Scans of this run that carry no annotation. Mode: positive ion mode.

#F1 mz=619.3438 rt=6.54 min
Peak | Peak m/z | rel. int. (%)
:-: | :-: | :-:
1 | 70.064 | 47
2 | 86.096 | 100
3 | 185.093 | 62
4 | 475.993 | 32

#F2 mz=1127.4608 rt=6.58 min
Peak | Peak m/z | rel. int. (%)
:-: | :-: | :-:
1 | 70.065 | 4
2 | 86.097 | 10
3 | 120.081 | 22
4 | 215.139 | 17
5 | 1127.459 | 100

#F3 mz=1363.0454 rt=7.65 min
Peak | Peak m/z | rel. int. (%)
:-: | :-: | :-:
1 | 84.045 | 6
2 | 148.060 | 16
3 | 259.093 | 20
4 | 1302.777 | 16
5 | 1363.047 | 100

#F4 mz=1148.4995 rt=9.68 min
Peak | Peak m/z | rel. int. (%)
:-: | :-: | :-:
1 | 86.097 | 20
2 | 136.076 | 13
3 | 183.113 | 5
4 | 1148.498 | 100

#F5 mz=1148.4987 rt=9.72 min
Peak | Peak m/z | rel. int. (%)
:-: | :-: | :-:
1 | 70.065 | 7
2 | 86.096 | 30
3 | 136.076 | 20
4 | 183.114 | 4
5 | 1148.498 | 100

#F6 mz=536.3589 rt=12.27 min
Peak | Peak m/z | rel. int. (%)
:-: | :-: | :-:
1 | 104.107 | 100
2 | 132.102 | 21
3 | 536.357 | 57

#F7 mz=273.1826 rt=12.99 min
Peak | Peak m/z | rel. int. (%)
:-: | :-: | :-:
1 | 104.107 | 100
2 | 174.978 | 7
3 | 182.992 | 7

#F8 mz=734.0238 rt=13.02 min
Peak | Peak m/z | rel. int. (%)
:-: | :-: | :-:
1 | 104.107 | 100
2 | 482.361 | 19

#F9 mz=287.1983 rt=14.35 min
Peak | Peak m/z | rel. int. (%)
:-: | :-: | :-:
1 | 104.107 | 100
2 | 174.978 | 9
3 | 221.008 | 5
4 | 284.696 | 32

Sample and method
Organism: Montastraea cavernosa
Acquired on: impact II
Preparation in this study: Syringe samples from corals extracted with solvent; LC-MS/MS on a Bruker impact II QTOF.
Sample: material: coral syringe sample; treatment: control bag
Dataset: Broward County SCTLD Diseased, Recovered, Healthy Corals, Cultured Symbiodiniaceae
